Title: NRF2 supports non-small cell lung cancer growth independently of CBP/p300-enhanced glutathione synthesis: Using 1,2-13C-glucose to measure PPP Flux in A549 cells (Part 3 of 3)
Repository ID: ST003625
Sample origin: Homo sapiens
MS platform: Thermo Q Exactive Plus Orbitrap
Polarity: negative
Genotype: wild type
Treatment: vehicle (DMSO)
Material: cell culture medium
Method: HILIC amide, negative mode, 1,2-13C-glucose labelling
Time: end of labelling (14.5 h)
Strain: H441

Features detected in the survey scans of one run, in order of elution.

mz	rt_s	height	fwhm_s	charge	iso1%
545.015	260	3.7e5	3	-	-
180.037	260	3.2e5	3	-	-
197.092	260	3.1e5	2	-	-
254.961	260	2.6e5	5	-	-
427.018	260	2.2e5	2	-	-
351.112	260	2.0e5	2	-	-
627.018	260	1.9e5	3	-	-
574.993	260	1.8e5	3	-	-
267.036	260	1.3e5	2	-	-
311.295	260	1.3e5	14	-	-
320.997	260	1.3e5	2	-	-
227.165	260	1.2e5	7	-	-
139.802	260	1.2e5	2	-	-
169.122	260	9.9e4	10	-	-
281.248	260	7.9e4	12	-	-
267.090	261	8.2e5	3	-	-
115.039	261	6.7e5	49	-	-
129.975	261	4.9e5	3	-	-
147.945	261	4.4e5	4	-	-
217.011	261	3.2e5	3	-	-
165.022	261	2.5e5	4	-	-
120.019	261	2.0e5	4	-	-
137.026	261	2.0e5	3	-	-
117.000	261	1.6e5	4	-	-
492.990	261	1.5e5	3	-	-
183.138	261	1.3e5	3	-	-
95.980	261	1.2e5	4	-	-
301.140	261	1.2e5	2	-	-
297.280	261	1.1e5	4	-	-
202.026	261	8.1e4	4	-	-
116.971	261	1.2e5	5	-	-
66.017	261	1.2e5	5	-	-
326.110	261	1.2e5	5	-	-
185.081	261	1.0e5	2	-	-
249.100	261	9.6e4	4	-	-
123.011	261	9.3e4	3	-	-
207.045	261	8.0e4	6	-	-
106.040	261	2.4e5	1	-	-
157.969	262	1.8e5	1	-	-
163.051	262	1.0e5	2	-	-
85.003	262	8.8e4	4	-	-
112.998	262	8.2e4	2	-	-
116.933	262	4.2e5	5	-	-
169.876	262	2.1e5	2	-	-
101.980	262	2.0e5	2	-	-
213.149	262	1.5e5	7	-	-
119.946	262	1.1e5	4	-	-
148.969	262	8.4e4	2	-	-
133.922	262	9.6e4	3	-	-
269.212	262	7.8e4	23	-	-
96.975	262	3.1e5	5	-	-
163.518	262	2.5e5	2	-	-
141.071	262	2.1e5	3	-	-
125.899	262	1.9e5	3	-	-
421.074	262	1.5e5	3	2	37
282.384	262	1.5e5	1	-	-
131.034	262	1.5e5	2	-	-
354.050	262	1.2e5	2	-	-
410.049	262	1.1e5	2	-	-
367.040	262	9.6e4	3	-	-
255.196	262	8.8e4	6	-	-
424.081	263	2.8e5	3	2	58
117.018	263	2.5e5	7	-	-
418.078	263	1.3e5	3	-	-
141.523	263	1.2e5	1	-	-
248.846	263	1.1e5	6	-	-
100.932	263	9.2e4	10	-	-
223.037	263	8.6e4	3	-	-
410.083	263	4.9e5	5	2	56
364.070	263	4.0e5	2	2	32
343.059	263	3.1e5	9	-	-
248.962	263	1.1e5	4	-	-
123.901	263	4.9e5	32	-	-
356.049	263	4.0e5	10	-	-
115.919	263	2.5e5	16	-	-
419.089	263	2.3e5	15	-	-
217.011	263	1.3e5	5	-	-
116.971	263	9.9e4	3	-	-
143.020	264	2.8e5	2	-	-
363.554	264	2.0e5	5	-	-
355.557	264	1.5e5	9	-	-
343.561	264	1.5e5	3	-	-
284.056	264	1.4e5	6	-	-
248.984	264	1.3e5	8	-	-
116.933	265	3.6e5	2	-	-
121.039	265	8.7e4	5	-	-
158.992	265	7.9e4	4	-	-
60.001	265	1.6e5	2	-	-
216.003	265	1.0e5	5	-	-
228.370	265	1.0e5	6	-	-
121.023	265	8.9e4	3	-	-
236.870	265	8.0e4	4	-	-
175.001	265	6.0e5	4	2	18
153.006	265	1.8e5	3	-	-
557.091	265	8.5e4	6	-	-
197.048	265	8.1e4	12	-	-
116.933	266	3.5e5	6	-	-
125.899	266	1.5e5	4	-	-
197.060	266	1.5e5	5	-	-
352.016	266	1.5e5	4	-	-
